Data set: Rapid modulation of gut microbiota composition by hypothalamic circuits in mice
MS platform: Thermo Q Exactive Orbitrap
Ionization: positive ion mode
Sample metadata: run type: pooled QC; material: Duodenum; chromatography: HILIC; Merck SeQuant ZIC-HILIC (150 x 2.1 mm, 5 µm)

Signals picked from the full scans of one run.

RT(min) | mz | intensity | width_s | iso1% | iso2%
10.53 | 128.1072 | 1.5e5 | 22 | - | -
10.53 | 118.1216 | 1.3e5 | 29 | - | -
10.53 | 126.0662 | 1.3e5 | 35 | - | -
10.58 | 156.0422 | 1.2e6 | 19 | - | -
10.58 | 162.1694 | 8.4e5 | 19 | - | -
10.58 | 234.1487 | 7.0e5 | 19 | - | -
10.58 | 276.1551 | 5.0e5 | 19 | - | -
10.58 | 260.1602 | 4.1e5 | 25 | - | -
10.58 | 432.2447 | 2.1e5 | 16 | - | -
10.58 | 162.1364 | 1.7e5 | 16 | - | -
10.58 | 162.1402 | 1.5e5 | 13 | - | -
10.58 | 389.2023 | 1.1e5 | 25 | - | -
10.63 | 162.0582 | 8.8e5 | 22 | - | -
10.63 | 303.1661 | 6.5e5 | 22 | - | -
10.63 | 246.1446 | 5.5e5 | 13 | - | -
10.63 | 114.8927 | 2.4e5 | 16 | - | -
10.68 | 112.8957 | 6.8e5 | 16 | - | -
10.68 | 284.0295 | 4.8e5 | 10 | - | -
10.68 | 140.9948 | 1.7e5 | 13 | - | -
10.68 | 139.9147 | 1.6e5 | 19 | - | -
10.68 | 196.8571 | 1.5e5 | 13 | - | -
10.68 | 82.9848 | 1.4e5 | 16 | - | -
10.68 | 282.8158 | 9.2e4 | 16 | - | -
10.74 | 542.7314 | 1.5e6 | 13 | - | -
10.74 | 460.7682 | 1.1e6 | 13 | - | -
10.74 | 80.9868 | 1.0e6 | 19 | - | -
10.74 | 63.0636 | 8.7e5 | 9 | - | -
10.74 | 544.7297 | 8.3e5 | 13 | - | -
10.74 | 626.6925 | 7.6e5 | 13 | - | -
10.74 | 80.0094 | 6.2e5 | 16 | - | -
10.74 | 294.8430 | 5.6e5 | 13 | - | -
10.74 | 79.9934 | 4.9e5 | 19 | - | -
10.74 | 210.8821 | 4.7e5 | 16 | - | -
10.74 | 628.6907 | 4.3e5 | 13 | - | -
10.74 | 126.9207 | 4.2e5 | 16 | - | -
10.74 | 710.6544 | 4.0e5 | 13 | - | -
10.74 | 378.8046 | 2.7e5 | 13 | - | -
10.74 | 136.9402 | 2.7e5 | 16 | - | -
10.74 | 190.9119 | 2.7e5 | 19 | - | -
10.74 | 712.6524 | 1.8e5 | 13 | - | -
10.74 | 796.6127 | 1.6e5 | 13 | - | -
10.74 | 304.8625 | 1.5e5 | 13 | - | -
10.74 | 79.9963 | 1.4e5 | 16 | - | -
10.74 | 189.0172 | 1.4e5 | 19 | - | -
10.74 | 106.9506 | 1.2e5 | 19 | - | -
10.74 | 79.9994 | 9.6e4 | 13 | - | -
10.74 | 79.9809 | 9.0e4 | 19 | - | -
10.74 | 81.9680 | 8.9e4 | 13 | - | -
10.79 | 187.1077 | 1.6e6 | 13 | - | -
10.79 | 220.9013 | 3.7e5 | 13 | - | -
10.79 | 121.0162 | 3.3e5 | 22 | - | -
10.79 | 274.8730 | 2.2e5 | 19 | - | -
10.79 | 168.9301 | 2.0e5 | 13 | - | -
10.79 | 208.0136 | 1.9e5 | 13 | - | -
10.79 | 230.1174 | 8.2e4 | 22 | - | -
10.84 | 132.0656 | 9.9e5 | 13 | - | -
10.84 | 152.0222 | 2.9e5 | 25 | - | -
10.84 | 425.3371 | 9.1e4 | 32 | - | -
10.89 | 83.0492 | 3.6e5 | 19 | - | -
10.89 | 182.1174 | 2.1e5 | 19 | - | -
10.95 | 157.0971 | 1.0e6 | 13 | - | -
10.95 | 103.0866 | 5.0e5 | 13 | - | -
10.95 | 83.0805 | 2.7e5 | 44 | - | -
10.95 | 176.1070 | 2.0e5 | 16 | - | -
10.95 | 216.1230 | 1.2e5 | 19 | - | -
10.95 | 233.0785 | 1.2e5 | 25 | - | -
10.95 | 85.0671 | 8.2e4 | 16 | - | -
10.95 | 106.0522 | 8.0e4 | 29 | - | -
11.00 | 164.0918 | 1.7e6 | 19 | - | -
11.00 | 128.0705 | 1.6e6 | 25 | - | -
11.00 | 180.0866 | 1.4e6 | 16 | - | -
11.00 | 87.0441 | 1.0e6 | 22 | - | -
11.00 | 150.0760 | 9.8e5 | 22 | - | -
11.00 | 177.1022 | 6.0e5 | 25 | - | -
11.00 | 83.0629 | 5.6e5 | 38 | - | -
11.00 | 275.1598 | 4.2e5 | 10 | - | -
11.00 | 413.2027 | 4.1e5 | 10 | - | -
11.00 | 284.1602 | 4.0e5 | 16 | - | -
11.00 | 188.1029 | 3.8e5 | 13 | - | -
11.00 | 520.5085 | 3.6e5 | 47 | 46 | -
11.00 | 98.0600 | 2.5e5 | 41 | - | -
11.00 | 197.1284 | 2.2e5 | 19 | - | -
11.00 | 192.1018 | 2.1e5 | 19 | - | -
11.00 | 138.0488 | 2.1e5 | 79 | - | -
11.00 | 117.0677 | 1.8e5 | 25 | - | -
11.00 | 81.0336 | 1.7e5 | 44 | - | -
11.00 | 130.1226 | 1.6e5 | 29 | - | -
11.00 | 353.3241 | 1.6e5 | 16 | - | -
11.00 | 116.1043 | 1.5e5 | 16 | - | -
11.00 | 444.2443 | 1.5e5 | 16 | - | -
11.00 | 161.1072 | 1.4e5 | 16 | - | -
11.00 | 130.1087 | 1.2e5 | 22 | - | -
11.00 | 440.3364 | 1.1e5 | 16 | - | -
11.00 | 145.1336 | 1.0e5 | 19 | - | -
11.00 | 155.0815 | 9.2e4 | 19 | - | -
11.00 | 151.0582 | 8.9e4 | 19 | - | -
11.00 | 190.0861 | 6.7e4 | 16 | - | -
11.00 | 159.1126 | 6.6e4 | 25 | - | -
11.05 | 70.0653 | 1.5e6 | 22 | - | -
11.05 | 189.1233 | 1.5e6 | 16 | 5 | -
11.05 | 121.0648 | 1.2e6 | 19 | - | -
11.05 | 133.0317 | 9.6e5 | 32 | - | -
11.05 | 203.1390 | 7.3e5 | 16 | - | -
11.05 | 86.0600 | 6.5e5 | 22 | - | -
11.05 | 126.0548 | 5.8e5 | 13 | - | -
11.05 | 160.0757 | 4.2e5 | 22 | - | -
11.05 | 116.1070 | 4.2e5 | 41 | - | -
11.05 | 88.1121 | 4.0e5 | 44 | - | -
11.05 | 127.0865 | 4.0e5 | 38 | - | -
11.05 | 129.1045 | 3.7e5 | 41 | - | -
11.05 | 116.0749 | 3.6e5 | 32 | - | -
11.05 | 121.0811 | 3.5e5 | 41 | - | -
11.05 | 201.1234 | 3.3e5 | 31 | - | -
11.05 | 116.0667 | 3.3e5 | 16 | - | -
11.05 | 206.1175 | 3.2e5 | 25 | - | -
11.05 | 147.0769 | 2.8e5 | 32 | - | -
11.05 | 118.0751 | 2.5e5 | 25 | - | -
11.05 | 139.0866 | 2.4e5 | 41 | - | -
11.05 | 144.0809 | 2.4e5 | 29 | - | -
11.05 | 114.0550 | 2.0e5 | 41 | - | -
11.05 | 75.0756 | 1.7e5 | 29 | - | -
11.05 | 103.0542 | 1.7e5 | 13 | - | -
11.05 | 180.1018 | 1.4e5 | 19 | - | -
11.05 | 61.0287 | 1.4e5 | 16 | - | -
11.05 | 173.0920 | 1.3e5 | 16 | - | -
11.05 | 175.1104 | 1.2e5 | 19 | - | -
11.05 | 125.1074 | 1.2e5 | 16 | - | -
11.05 | 105.0699 | 1.1e5 | 19 | - | -
11.05 | 128.0817 | 1.1e5 | 57 | - | -
11.05 | 152.0818 | 8.6e4 | 29 | - | -
11.05 | 209.0921 | 7.3e4 | 29 | - | -
11.05 | 100.1121 | 7.1e4 | 13 | - | -
11.11 | 215.1390 | 1.4e6 | 13 | - | -
11.11 | 105.0423 | 1.2e6 | 25 | - | -
11.11 | 245.1858 | 1.1e6 | 13 | - | -
11.11 | 215.0695 | 8.3e5 | 13 | - | -
11.11 | 347.1921 | 6.3e5 | 16 | - | -
11.11 | 117.0659 | 5.8e5 | 16 | - | -
11.11 | 333.1764 | 5.7e5 | 22 | - | -
11.11 | 502.2613 | 5.0e5 | 19 | - | -
11.11 | 147.1128 | 4.3e5 | 16 | - | -
11.11 | 688.1559 | 3.9e5 | 16 | - | -
11.11 | 314.1707 | 3.1e5 | 22 | - | -
11.11 | 204.1343 | 2.2e5 | 44 | - | -
11.11 | 306.1658 | 2.0e5 | 19 | - | -
11.11 | 377.2028 | 1.6e5 | 19 | - | -
11.11 | 786.5995 | 1.4e5 | 16 | - | -
11.11 | 135.0916 | 1.1e5 | 22 | - | -
11.11 | 171.1128 | 8.2e4 | 16 | - | -
11.16 | 90.0596 | 1.2e6 | 13 | - | -
11.16 | 90.0502 | 6.6e5 | 19 | - | -
11.16 | 90.0490 | 6.1e5 | 16 | - | -
11.16 | 90.0604 | 5.9e5 | 9 | - | -
11.16 | 758.5683 | 2.7e5 | 28 | 41 | -
11.16 | 124.0726 | 2.7e5 | 19 | - | -
11.16 | 334.1605 | 1.4e5 | 13 | - | -
11.21 | 120.0625 | 6.5e5 | 19 | - | -
11.21 | 120.0610 | 4.9e5 | 19 | - | -
11.21 | 120.0700 | 4.8e5 | 16 | - | -
11.21 | 145.0970 | 4.5e5 | 19 | - | -
11.21 | 107.0655 | 3.3e5 | 16 | - | -
11.21 | 185.1284 | 2.4e5 | 28 | - | -
11.21 | 141.1022 | 2.2e5 | 57 | - | -
11.21 | 112.0888 | 1.7e5 | 25 | - | -
11.21 | 199.1077 | 1.4e5 | 51 | - | -
11.21 | 109.0761 | 1.3e5 | 35 | - | -
11.26 | 87.0786 | 1.1e6 | 12 | - | -
11.26 | 72.0552 | 9.8e5 | 12 | - | -
11.26 | 183.1128 | 2.1e5 | 28 | - | -
11.26 | 83.0809 | 1.9e5 | 57 | - | -
11.26 | 243.1702 | 1.0e5 | 25 | - | -
11.32 | 132.0863 | 1.7e6 | 12 | - | -
11.32 | 285.1278 | 7.9e5 | 12 | - | -
11.32 | 175.1075 | 7.5e5 | 12 | - | -
11.32 | 115.0501 | 5.0e5 | 9 | - | -
11.32 | 125.0711 | 3.2e5 | 38 | - | -
11.32 | 303.1661 | 2.5e5 | 25 | - | -
11.32 | 205.0970 | 1.6e5 | 67 | - | -
11.32 | 354.3364 | 1.6e5 | 25 | - | -
11.32 | 183.0845 | 1.5e5 | 41 | - | -
11.32 | 96.0572 | 1.4e5 | 28 | - | -
11.32 | 226.1185 | 1.1e5 | 141 | - | -
11.32 | 75.0564 | 8.9e4 | 25 | - | -
11.37 | 76.0393 | 5.1e5 | 51 | - | -
11.37 | 245.1354 | 4.8e5 | 16 | - | -
11.37 | 363.1872 | 4.4e5 | 16 | - | -
11.37 | 160.0968 | 2.6e5 | 25 | - | -
11.37 | 82.0418 | 2.1e5 | 44 | - | -
11.37 | 317.1813 | 2.1e5 | 22 | - | -
11.37 | 80.0495 | 2.0e5 | 300 | - | -
11.37 | 374.2030 | 1.9e5 | 31 | - | -
11.42 | 122.0634 | 9.8e5 | 10 | - | -
11.42 | 112.0229 | 7.5e5 | 10 | - | -
11.42 | 188.1281 | 7.4e5 | 13 | - | -
11.42 | 165.0770 | 7.2e5 | 195 | - | -
11.42 | 182.9851 | 4.4e5 | 31 | - | -
11.42 | 485.3585 | 3.3e5 | 13 | - | -
11.42 | 88.0393 | 2.4e5 | 38 | - | -
11.42 | 120.1018 | 2.1e5 | 19 | - | -
11.42 | 129.1047 | 1.7e5 | 19 | - | -
11.42 | 215.1391 | 1.5e5 | 10 | - | -
11.42 | 143.0816 | 1.3e5 | 19 | - | -
11.42 | 118.0748 | 6.0e4 | 16 | - | -
11.47 | 100.0757 | 1.3e6 | 70 | - | -
11.47 | 243.6844 | 2.7e5 | 16 | - | -
11.47 | 84.0444 | 2.7e5 | 13 | - | -
11.53 | 122.0713 | 1.2e6 | 16 | - | -
11.53 | 154.0741 | 9.8e5 | 9 | - | -
11.53 | 144.0478 | 4.8e5 | 13 | - | -
11.53 | 156.9638 | 2.9e5 | 19 | - | -
11.53 | 136.0427 | 8.5e4 | 54 | - | -
11.53 | 127.1229 | 5.7e4 | 87 | - | -
11.58 | 105.0385 | 7.9e5 | 13 | - | -
11.58 | 105.0468 | 5.7e5 | 16 | - | -
11.58 | 105.0704 | 2.7e5 | 16 | - | -
11.58 | 269.9934 | 1.4e5 | 23 | - | -
11.58 | 159.0168 | 1.4e5 | 13 | - | -
11.58 | 105.0353 | 1.2e5 | 26 | - | -
11.58 | 176.0406 | 1.1e5 | 32 | - | -
11.58 | 148.9354 | 9.3e4 | 23 | - | -
11.63 | 240.9669 | 1.5e6 | 16 | - | -
11.63 | 702.8632 | 1.4e6 | 16 | - | -
11.63 | 308.9543 | 1.2e6 | 16 | - | -
11.63 | 64.0179 | 1.2e6 | 16 | - | -
11.63 | 510.0118 | 1.1e6 | 13 | - | -
11.63 | 770.8507 | 9.7e5 | 16 | - | -
11.63 | 376.9417 | 9.6e5 | 16 | - | -
11.63 | 64.0176 | 8.9e5 | 19 | - | -
11.63 | 64.0141 | 8.5e5 | 13 | - | -
11.63 | 444.9292 | 7.5e5 | 16 | - | -
11.63 | 65.0130 | 7.1e5 | 19 | - | -
11.63 | 838.8384 | 6.9e5 | 16 | 12 | -
11.63 | 129.0658 | 6.1e5 | 13 | - | -
11.63 | 64.0022 | 5.8e5 | 10 | - | -
11.63 | 90.9739 | 5.6e5 | 23 | - | -
11.63 | 512.9167 | 4.7e5 | 16 | - | -
11.63 | 64.0184 | 4.4e5 | 19 | - | -
11.63 | 580.9039 | 3.3e5 | 16 | - | -
11.63 | 82.0264 | 3.0e5 | 16 | - | -
11.63 | 146.0188 | 2.5e5 | 19 | - | -
11.63 | 90.9532 | 2.1e5 | 19 | - | -
11.63 | 648.8918 | 2.0e5 | 13 | - | -
11.63 | 202.0062 | 1.5e5 | 16 | - | -
11.63 | 784.8651 | 1.4e5 | 13 | - | -
11.63 | 92.0021 | 1.4e5 | 16 | - | -
11.63 | 90.9720 | 1.2e5 | 19 | - | -
11.63 | 160.0344 | 7.2e4 | 16 | - | -
11.69 | 199.9906 | 1.1e6 | 16 | - | -
11.69 | 106.0394 | 1.0e6 | 19 | - | -
11.69 | 105.0462 | 8.1e5 | 16 | - | -
11.69 | 121.0648 | 5.2e5 | 41 | - | -
11.69 | 64.0299 | 4.9e5 | 19 | - | -
11.69 | 370.0520 | 4.1e5 | 19 | - | -
11.69 | 392.0340 | 3.8e5 | 13 | - | -
11.69 | 173.0433 | 2.4e5 | 16 | - | -
11.69 | 64.0190 | 2.1e5 | 16 | - | -
11.69 | 460.0219 | 1.8e5 | 13 | - | -
11.69 | 216.9226 | 1.8e5 | 16 | - | -
11.69 | 135.0028 | 1.7e5 | 23 | - | -
11.69 | 204.0356 | 1.7e5 | 23 | - | -
11.69 | 158.9734 | 1.7e5 | 16 | - | -
11.69 | 294.9215 | 1.6e5 | 16 | - | -
11.69 | 243.9416 | 1.5e5 | 26 | - | -
11.69 | 176.0658 | 1.4e5 | 16 | - | -
11.69 | 132.0088 | 1.4e5 | 22 | - | -
11.69 | 159.0188 | 1.2e5 | 16 | - | -
11.69 | 177.0746 | 1.2e5 | 13 | - | -
11.69 | 105.0507 | 1.1e5 | 16 | - | -
11.69 | 158.9113 | 1.1e5 | 16 | - | -
11.69 | 337.9806 | 9.9e4 | 16 | - | -
11.69 | 160.1332 | 8.9e4 | 103 | - | -
11.69 | 122.0580 | 8.3e4 | 26 | - | -
11.69 | 272.0229 | 8.1e4 | 19 | - | -
11.69 | 64.0201 | 8.1e4 | 13 | - | -
11.69 | 218.9198 | 5.7e4 | 13 | - | -
11.69 | 82.9449 | 5.4e4 | 23 | - | -
11.74 | 91.0585 | 7.7e5 | 16 | - | -
11.74 | 150.0761 | 1.5e5 | 26 | - | -
11.74 | 175.9542 | 9.8e4 | 26 | - | -
11.74 | 171.0958 | 7.6e4 | 35 | - | -
11.74 | 178.9926 | 7.2e4 | 19 | - | -
11.80 | 231.1702 | 1.6e6 | 13 | - | -
11.80 | 230.0957 | 9.8e5 | 13 | 9 | -
11.80 | 64.0142 | 6.2e5 | 13 | - | -
11.80 | 252.0776 | 5.8e5 | 13 | - | -
11.80 | 114.0618 | 3.4e5 | 13 | - | -
11.80 | 405.9678 | 4.6e4 | 16 | - | -
11.85 | 327.0149 | 1.7e6 | 10 | - | -
11.85 | 369.0069 | 3.0e5 | 13 | - | -
11.85 | 171.0763 | 1.9e5 | 13 | - | -
11.85 | 325.0426 | 1.7e5 | 13 | - | -
11.85 | 114.0599 | 1.5e5 | 35 | - | -
11.85 | 217.1046 | 1.1e5 | 35 | - | -
11.85 | 348.3104 | 5.5e4 | 100 | - | -
11.85 | 374.3262 | 4.9e4 | 13 | - | -
11.90 | 77.0427 | 1.6e6 | 19 | - | -
11.90 | 117.0658 | 1.4e6 | 19 | - | -
11.90 | 83.0578 | 4.0e5 | 38 | - | -
11.90 | 236.1491 | 1.7e5 | 13 | - | -
11.90 | 140.0682 | 1.3e5 | 22 | - | -
11.90 | 114.0329 | 1.2e5 | 35 | - | -
11.90 | 181.1335 | 6.2e4 | 93 | - | -
11.90 | 300.1550 | 5.0e4 | 13 | - | -
11.90 | 120.0905 | 4.7e4 | 45 | - | -
11.96 | 76.0416 | 4.0e5 | 16 | - | -
11.96 | 77.0364 | 2.9e5 | 16 | - | -
11.96 | 76.0571 | 2.0e5 | 16 | - | -
11.96 | 146.1652 | 1.9e5 | 54 | - | -
11.96 | 76.0423 | 1.8e5 | 19 | - | -
11.96 | 146.0601 | 8.1e4 | 29 | - | -
11.96 | 206.1174 | 5.0e4 | 26 | - | -
12.01 | 177.0246 | 1.8e6 | 13 | - | -
12.01 | 150.0138 | 1.3e6 | 13 | - | -
12.01 | 166.0533 | 8.4e5 | 13 | - | -
12.01 | 191.1026 | 7.3e5 | 13 | - | -
12.01 | 170.0924 | 7.1e5 | 42 | - | -
12.01 | 79.0291 | 6.4e5 | 26 | - | -
12.01 | 348.0701 | 5.5e5 | 45 | - | -
12.01 | 87.0553 | 2.8e5 | 10 | - | -
12.01 | 360.1877 | 1.9e5 | 13 | - | -
12.01 | 173.0784 | 1.7e5 | 61 | - | -
12.01 | 90.0585 | 1.3e5 | 35 | - | -
12.01 | 333.1765 | 1.1e5 | 22 | - | -
12.01 | 105.0740 | 1.1e5 | 58 | - | -
12.01 | 217.1546 | 9.5e4 | 58 | - | -
12.01 | 115.0502 | 8.9e4 | 71 | - | -
12.01 | 167.1179 | 6.7e4 | 97 | - | -
12.01 | 99.0553 | 5.0e4 | 84 | - | -
12.01 | 129.0741 | 3.9e4 | 22 | - | -
12.06 | 79.9898 | 1.7e6 | 38 | - | -
12.06 | 203.1026 | 1.1e6 | 13 | - | -
12.06 | 88.0393 | 7.0e5 | 19 | - | -
12.06 | 139.0552 | 6.3e5 | 13 | - | -
12.06 | 173.0210 | 4.6e5 | 13 | - | -
12.06 | 367.1431 | 4.3e5 | 16 | - | -
12.06 | 60.0447 | 3.9e5 | 29 | - | -
12.06 | 116.0342 | 3.5e5 | 10 | - | -
12.06 | 467.2975 | 2.8e5 | 13 | - | -
12.06 | 216.9848 | 2.1e5 | 13 | - | -
12.06 | 81.9879 | 1.8e5 | 58 | - | -
12.06 | 347.1923 | 1.5e5 | 13 | - | -
12.06 | 135.0916 | 1.4e5 | 58 | - | -
12.06 | 341.1816 | 1.4e5 | 19 | - | -
12.06 | 125.1074 | 1.0e5 | 174 | - | -
12.06 | 204.1342 | 9.6e4 | 38 | - | -
12.06 | 327.1658 | 9.5e4 | 22 | - | -
12.06 | 126.0219 | 9.4e4 | 61 | - | -
12.06 | 82.0527 | 9.4e4 | 64 | - | -
12.06 | 190.0476 | 9.4e4 | 10 | - | -
12.06 | 166.0796 | 9.4e4 | 38 | - | -
12.06 | 598.3190 | 8.7e4 | 13 | - | -
12.06 | 601.3327 | 8.0e4 | 19 | - | -
12.06 | 133.0741 | 8.0e4 | 29 | - | -
12.06 | 300.2013 | 7.8e4 | 84 | - | -
12.06 | 119.0820 | 7.7e4 | 26 | - | -
12.06 | 140.0706 | 7.1e4 | 145 | - | -
12.06 | 123.0994 | 6.4e4 | 48 | - | -
12.06 | 324.2892 | 6.4e4 | 16 | - | -
12.06 | 204.1231 | 5.4e4 | 51 | - | -
12.06 | 98.9842 | 4.9e4 | 16 | - | -
12.06 | 154.0974 | 4.7e4 | 48 | - | -
12.06 | 166.1226 | 4.5e4 | 90 | - | -
12.12 | 178.0087 | 4.0e5 | 16 | - | -
12.12 | 76.0758 | 3.1e5 | 103 | - | -
12.12 | 190.1074 | 1.2e5 | 45 | - | -
12.12 | 109.0761 | 1.1e5 | 45 | - | -
12.12 | 155.0814 | 1.0e5 | 125 | - | -
12.12 | 116.0663 | 7.4e4 | 209 | - | -
12.12 | 81.0337 | 7.2e4 | 48 | - | -
12.12 | 131.1204 | 6.7e4 | 87 | - | -
12.12 | 213.1232 | 6.5e4 | 67 | - | -
12.12 | 172.1332 | 4.8e4 | 29 | - | -
12.12 | 95.0565 | 4.7e4 | 87 | - | -
12.12 | 158.0811 | 4.3e4 | 51 | - | -
12.12 | 118.0750 | 4.2e4 | 16 | - | -
12.17 | 122.0844 | 1.8e6 | 32 | - | -
12.17 | 114.0620 | 5.5e5 | 32 | - | -
12.17 | 568.2913 | 3.9e5 | 13 | - | -
12.17 | 152.0648 | 2.3e5 | 94 | - | -
12.17 | 120.1018 | 1.9e5 | 80 | - | -
12.17 | 141.0659 | 1.2e5 | 129 | - | -
12.17 | 166.0935 | 8.3e4 | 26 | - | -
12.17 | 118.0818 | 6.6e4 | 58 | - | -
12.17 | 118.0906 | 6.5e4 | 51 | - | -
12.17 | 154.0862 | 6.2e4 | 93 | - | -
12.17 | 92.1103 | 6.1e4 | 29 | - | -
12.17 | 156.1019 | 4.7e4 | 29 | - | -
12.17 | 73.0842 | 4.7e4 | 29 | - | -
12.17 | 127.0503 | 4.7e4 | 35 | - | -
12.17 | 292.2267 | 4.1e4 | 38 | - | -
12.22 | 221.1132 | 7.4e5 | 13 | - | -
12.22 | 244.1290 | 6.0e5 | 13 | - | -
12.22 | 114.0995 | 2.1e5 | 48 | - | -
12.22 | 527.1584 | 1.7e5 | 10 | - | -
12.22 | 349.1713 | 1.6e5 | 19 | - | -
12.22 | 90.0579 | 1.5e5 | 55 | - | -
12.22 | 363.1875 | 1.4e5 | 16 | - | -
12.22 | 179.1036 | 1.3e5 | 29 | - | -
12.22 | 329.2181 | 1.0e5 | 13 | - | -
12.22 | 139.0947 | 6.3e4 | 116 | - | -
